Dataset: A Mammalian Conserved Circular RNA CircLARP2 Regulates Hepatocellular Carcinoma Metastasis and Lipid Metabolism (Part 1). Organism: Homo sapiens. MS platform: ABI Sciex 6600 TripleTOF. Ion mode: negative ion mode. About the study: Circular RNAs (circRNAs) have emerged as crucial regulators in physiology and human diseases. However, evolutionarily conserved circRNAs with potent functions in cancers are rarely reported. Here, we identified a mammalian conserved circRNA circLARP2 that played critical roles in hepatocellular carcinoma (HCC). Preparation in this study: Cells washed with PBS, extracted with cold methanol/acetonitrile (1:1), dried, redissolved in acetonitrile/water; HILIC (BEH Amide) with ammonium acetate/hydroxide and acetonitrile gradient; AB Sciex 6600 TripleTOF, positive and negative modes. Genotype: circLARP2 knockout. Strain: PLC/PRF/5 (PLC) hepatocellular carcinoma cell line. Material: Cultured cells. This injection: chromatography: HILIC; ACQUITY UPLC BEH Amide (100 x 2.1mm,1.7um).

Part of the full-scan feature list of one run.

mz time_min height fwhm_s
658.200 6.39 4.9e3 4
411.122 6.39 4.4e3 3
365.049 6.39 1.9e3 18
115.003 6.39 1.9e3 3
190.074 6.39 1.7e3 11
272.001 6.39 1.5e3 5
401.069 6.39 1.1e3 6
236.029 6.40 4.0e3 7
432.087 6.40 2.5e3 7
419.055 6.40 1.4e3 5
506.058 6.40 1.1e3 5
296.048 6.41 3.8e3 3
473.277 6.41 3.2e3 5
62.963 6.41 2.3e3 6
429.103 6.41 2.0e3 5
825.494 6.41 1.4e3 6
311.033 6.41 1.3e3 4
620.155 6.41 1.3e3 7
482.150 6.41 1.1e3 5
474.275 6.41 1.0e3 5
905.165 6.41 1.0e3 3
1162.202 6.42 9.6e3 5
941.136 6.42 4.8e3 5
359.123 6.42 4.0e3 5
903.163 6.42 3.1e3 3
704.107 6.42 2.8e3 3
467.060 6.43 7.4e3 6
157.123 6.43 2.6e3 128
200.053 6.43 2.3e3 5
299.026 6.44 4.9e3 7
593.263 6.44 1.5e3 4
296.051 6.45 3.7e3 3
225.017 6.45 1.8e3 4
398.095 6.45 1.6e3 4
430.071 6.45 1.5e3 6
614.234 6.45 1.1e3 4
433.190 6.46 8.7e3 4
217.003 6.46 2.9e3 44
645.200 6.46 2.0e3 5
248.971 6.46 1.5e3 39
168.080 6.46 1.1e3 5
99.008 6.47 4.6e3 6
354.054 6.47 2.0e3 3
367.105 6.47 1.8e3 4
407.072 6.47 1.3e3 6
351.142 6.47 1.2e3 7
204.053 6.47 1.0e3 4
341.106 6.48 1.7e3 7
529.158 6.48 1.4e3 9
377.086 6.50 3.8e3 5
404.103 6.50 2.5e3 10
409.116 6.50 1.3e3 4
656.052 6.51 5.8e3 4
316.531 6.51 3.8e3 4
505.095 6.51 1.3e3 3
193.034 6.52 6.6e3 5
359.168 6.52 4.8e3 6
520.228 6.52 2.3e3 6
308.096 6.52 1.7e3 8
239.039 6.53 7.1e3 9
370.085 6.53 4.0e3 4
87.045 6.53 2.4e3 4
136.051 6.53 2.3e3 10
295.095 6.53 1.8e3 10
372.101 6.53 1.7e3 8
536.216 6.53 1.3e3 6
519.229 6.53 1.1e3 8
343.123 6.54 4.0e3 6
110.073 6.54 2.1e3 12
156.066 6.54 1.1e3 6
399.200 6.54 1.1e3 6
93.046 6.56 4.0e3 10
498.188 6.56 2.6e3 6
379.099 6.56 1.2e3 4
449.189 6.57 3.4e3 5
499.212 6.57 1.5e3 8
245.115 6.59 4.5e3 5
210.037 6.59 2.9e3 3
365.108 6.59 2.9e3 3
505.216 6.59 1.8e3 8
399.099 6.59 1.5e3 3
187.475 6.59 1.3e3 3
138.019 6.59 1.1e3 18
321.131 6.60 1.8e3 7
611.042 6.60 1.5e3 3
624.346 6.60 1.3e3 5
126.054 6.60 1.3e3 3
180.068 6.60 1.2e3 11
76.970 6.61 2.8e3 13
267.071 6.62 6.5e3 8
418.182 6.64 8.2e3 6
359.044 6.64 5.9e3 8
263.070 6.64 5.5e3 7
211.082 6.64 3.1e3 5
425.080 6.64 2.5e3 3
550.058 6.64 2.0e3 3
581.328 6.64 1.5e3 7
378.095 6.64 1.2e3 9
566.036 6.64 1.1e3 3
687.158 6.64 1.1e3 3
168.027 6.65 9.5e3 9
394.146 6.65 9.2e3 3
337.063 6.65 8.5e3 2
331.048 6.65 3.9e3 7
324.092 6.65 2.5e3 6
183.042 6.65 2.4e3 4
404.165 6.65 2.4e3 3
383.112 6.65 2.0e3 15
359.120 6.65 1.5e3 15
472.243 6.65 1.3e3 9
191.020 6.65 1.2e3 3
785.079 6.65 1.1e3 3
428.209 6.66 3.9e3 6
145.594 6.66 2.1e3 5
763.097 6.66 1.1e3 4
366.052 6.66 1.1e3 4
488.167 6.66 1.1e3 5
317.082 6.66 1.1e3 3
112.041 6.67 6.4e3 4
378.146 6.67 1.8e3 7
346.119 6.67 1.1e3 3
173.502 6.68 6.3e3 4
387.039 6.68 3.9e3 5
243.028 6.68 3.9e3 5
71.013 6.68 3.7e3 4
70.030 6.68 3.1e3 4
709.401 6.68 1.7e3 3
196.068 6.68 1.3e3 3
403.013 6.68 1.0e3 6
435.171 6.69 4.7e3 6
187.071 6.69 4.2e3 6
393.050 6.69 3.6e3 4
96.992 6.69 1.7e3 4
278.012 6.69 1.1e3 4
129.650 6.69 1.0e3 3
116.034 6.70 3.2e3 5
213.050 6.70 2.6e3 7
115.050 6.70 1.3e3 5
196.021 6.70 1.0e3 6
456.221 6.71 2.2e3 7
288.117 6.71 2.1e3 5
318.077 6.71 1.3e3 4
257.078 6.72 4.2e3 4
241.009 6.72 2.6e3 5
375.014 6.72 1.7e3 3
510.128 6.72 1.6e3 3
85.029 6.72 1.6e3 10
528.080 6.72 1.5e3 4
697.151 6.72 1.2e3 5
550.063 6.72 1.1e3 3
306.072 6.72 1.0e3 3
311.095 6.74 2.7e3 5
183.040 6.74 1.8e3 17
718.120 6.74 1.7e3 3
250.008 6.74 1.6e3 7
303.053 6.74 1.2e3 5
784.146 6.75 6.9e3 6
251.002 6.75 6.8e3 6
323.095 6.75 1.9e3 8
806.129 6.75 1.7e3 5
211.083 6.75 1.7e3 6
214.046 6.75 1.3e3 12
101.025 6.75 1.3e3 13
188.984 6.75 1.1e3 8
145.061 6.75 1.1e3 4
103.040 6.76 1.5e3 7
161.049 6.76 1.1e3 6
345.029 6.76 1.1e3 4
331.043 6.77 3.8e3 5
331.164 6.77 3.5e3 6
301.064 6.77 3.4e3 6
287.047 6.77 1.3e3 4
309.080 6.78 1.1e3 7
472.240 6.79 7.3e3 4
767.369 6.79 3.4e3 6
364.116 6.79 2.1e3 5
572.077 6.79 1.9e3 4
345.141 6.79 1.6e3 4
673.228 6.79 1.6e3 4
458.221 6.79 1.5e3 5
680.298 6.79 1.5e3 4
444.171 6.79 1.1e3 4
686.098 6.81 5.9e3 4
633.081 6.81 5.5e3 5
280.102 6.81 2.0e3 32
655.066 6.81 2.0e3 5
209.022 6.81 1.8e3 4
190.071 6.81 1.5e3 14
306.076 6.81 1.1e3 11
138.020 6.81 1.1e3 34
508.105 6.82 1.4e3 6
421.154 6.83 3.5e3 5
718.121 6.83 2.1e3 4
331.109 6.83 1.7e3 5
490.214 6.85 2.6e3 5
506.207 6.86 7.6e3 5
116.071 6.86 1.5e3 6
546.240 6.86 1.2e3 9
199.071 6.87 4.5e3 6
142.050 6.87 4.3e3 5
515.234 6.87 2.2e3 5
182.042 6.87 2.0e3 5
416.178 6.87 1.1e3 4
586.275 6.87 1.0e3 8
382.101 6.88 1.1e3 3
373.204 6.88 1.1e3 5
333.058 6.90 5.6e3 9
634.072 6.90 2.0e3 5
310.075 6.90 1.8e3 5
536.221 6.91 8.2e3 4
333.056 6.91 5.9e3 10
685.387 6.91 4.0e3 6
671.324 6.91 3.0e3 8
501.222 6.91 1.8e3 6
473.183 6.91 1.2e3 7
376.097 6.92 8.9e3 6
177.033 6.92 7.0e3 4
391.144 6.92 6.5e3 4
501.218 6.92 1.7e3 6
96.969 6.92 1.6e3 17
377.042 6.92 1.5e3 5
259.020 6.92 1.3e3 6
356.059 6.92 1.1e3 4
610.056 6.94 2.5e3 4
773.378 6.94 2.0e3 4
272.054 6.95 4.2e3 11
254.990 6.95 3.2e3 6
693.331 6.95 1.1e3 6
321.129 6.96 7.0e3 11
402.147 6.96 2.6e3 8
555.199 6.96 1.9e3 6
331.112 6.97 6.0e3 7
392.091 6.97 3.6e3 8
484.165 6.97 2.6e3 6
239.040 6.97 1.9e3 7
93.045 6.97 1.9e3 18
110.072 6.97 1.1e3 17
563.025 6.97 1.1e3 8
137.035 6.99 2.1e3 20
679.291 7.00 2.1e3 5
443.137 7.00 1.0e3 5
458.224 7.01 7.0e3 5
607.184 7.01 6.5e3 5
580.165 7.01 5.7e3 5
383.118 7.01 3.6e3 6
699.253 7.01 1.8e3 4
280.020 7.01 1.2e3 8
682.094 7.01 1.1e3 3
258.037 7.02 9.5e3 8
462.181 7.02 7.2e3 4
175.024 7.02 3.5e3 3
171.006 7.02 2.7e3 8
269.074 7.02 1.7e3 6
118.050 7.02 1.3e3 25
229.082 7.02 1.2e3 8
300.120 7.04 1.1e3 5
418.189 7.04 1.0e3 6
471.183 7.05 5.3e3 5
672.044 7.05 2.0e3 4
572.226 7.05 1.6e3 4
115.003 7.06 3.2e3 22
386.030 7.06 2.8e3 5
554.219 7.06 2.4e3 4
128.035 7.07 8.5e3 8
304.116 7.07 4.8e3 9
274.103 7.07 1.5e3 6
225.050 7.09 3.0e3 5
141.067 7.09 2.1e3 5
511.117 7.09 1.7e3 6
712.136 7.09 1.2e3 8
473.084 7.09 1.2e3 5
85.029 7.10 6.8e3 5
243.097 7.10 6.3e3 3
293.082 7.10 1.2e3 6
436.167 7.11 3.4e3 7
111.008 7.11 3.1e3 5
244.099 7.13 2.0e3 6
580.164 7.14 4.6e3 4
607.182 7.14 4.2e3 4
551.216 7.14 2.2e3 5
582.160 7.14 1.6e3 5
331.041 7.14 1.3e3 5
248.968 7.14 1.1e3 7
94.980 7.14 1.1e3 34
586.268 7.15 1.2e3 6
336.057 7.15 1.0e3 6
876.313 7.18 2.6e3 7
357.141 7.18 2.1e3 5
462.180 7.18 1.9e3 4
558.251 7.18 1.9e3 4
318.018 7.18 1.2e3 6
330.131 7.18 1.1e3 7
217.081 7.19 8.9e3 5
365.071 7.19 2.6e3 5
563.231 7.19 2.2e3 5
379.086 7.19 2.1e3 5
399.039 7.19 1.1e3 5
215.065 7.19 1.1e3 5
260.088 7.20 8.9e3 5
876.303 7.20 2.9e3 5
242.076 7.20 1.1e3 7
60.993 7.21 9.5e3 36
274.103 7.21 7.3e3 4
76.970 7.21 3.5e3 36
175.018 7.21 2.4e3 5
441.133 7.21 1.8e3 5
584.226 7.21 1.5e3 5
331.040 7.21 1.4e3 5
334.122 7.23 7.6e3 5
283.102 7.23 5.4e3 3
431.177 7.23 2.5e3 3
374.156 7.23 1.8e3 3
144.030 7.23 1.5e3 5
682.125 7.23 1.4e3 8
387.149 7.23 1.4e3 6
652.267 7.23 1.2e3 3
403.557 7.24 6.1e3 3
759.175 7.24 4.7e3 7
302.993 7.24 3.5e3 3
247.038 7.24 2.9e3 12
210.998 7.24 2.7e3 6
342.952 7.24 2.6e3 4
321.003 7.24 2.4e3 5
236.987 7.24 2.4e3 14
188.018 7.24 2.3e3 4
404.053 7.24 2.2e3 5
360.135 7.24 1.5e3 6
336.058 7.24 1.5e3 4
830.095 7.24 1.1e3 5
301.031 7.24 1.0e3 4
444.088 7.25 7.5e3 3
498.041 7.25 4.3e3 3
191.017 7.25 3.8e3 4
473.042 7.25 1.9e3 4
388.057 7.25 1.3e3 4
174.936 7.26 8.9e3 4
660.002 7.26 8.7e3 4
730.170 7.26 8.0e3 3
562.034 7.26 6.7e3 4
426.018 7.26 4.2e3 3
400.960 7.26 3.1e3 4
675.107 7.26 2.5e3 3
524.045 7.26 2.5e3 3
603.132 7.26 1.2e3 3
97.959 7.26 1.0e3 4
638.021 7.28 8.1e3 4
98.955 7.28 7.0e3 3
1103.091 7.28 3.7e3 4
408.009 7.28 2.2e3 4
782.050 7.28 1.9e3 4
681.980 7.28 1.1e3 4
246.074 7.29 3.1e3 5
649.079 7.30 1.2e3 3
1169.127 7.32 1.6e3 3
384.985 7.33 7.8e3 5
644.029 7.33 4.4e3 4
923.340 7.33 3.9e3 3
614.041 7.33 2.0e3 9
1012.224 7.33 1.6e3 5
611.226 7.33 1.6e3 4
610.208 7.34 4.1e3 6
633.060 7.34 2.7e3 4
631.071 7.34 2.6e3 6
607.270 7.34 2.3e3 4
923.370 7.34 2.3e3 4
710.041 7.35 8.6e3 10
788.991 7.35 7.8e3 3
1032.058 7.35 3.3e3 4
141.020 7.35 2.8e3 5
111.018 7.35 2.7e3 5
586.053 7.35 2.0e3 6
625.045 7.35 1.6e3 3
562.929 7.36 8.2e3 4
706.003 7.36 4.8e3 6
401.730 7.36 4.6e3 4
154.065 7.36 4.1e3 4
405.146 7.36 3.6e3 4
708.028 7.36 2.9e3 4
804.446 7.36 1.6e3 3
663.044 7.38 5.1e3 3
614.058 7.39 4.6e3 6
712.045 7.39 1.6e3 7
138.018 7.41 1.6e3 7
203.067 7.42 4.6e3 5
563.031 7.42 4.5e3 4
188.962 7.42 3.7e3 7
260.091 7.42 2.2e3 5
664.111 7.42 1.2e3 3
321.005 7.42 1.2e3 7
301.034 7.43 4.3e3 5
762.030 7.43 2.1e3 5
816.202 7.44 7.9e3 3
718.286 7.44 7.2e3 3
154.061 7.44 6.5e3 8
259.024 7.44 5.3e3 4
450.175 7.44 3.9e3 3
469.106 7.44 3.6e3 3
178.884 7.44 2.8e3 6
264.933 7.44 2.6e3 5
818.199 7.44 2.4e3 3
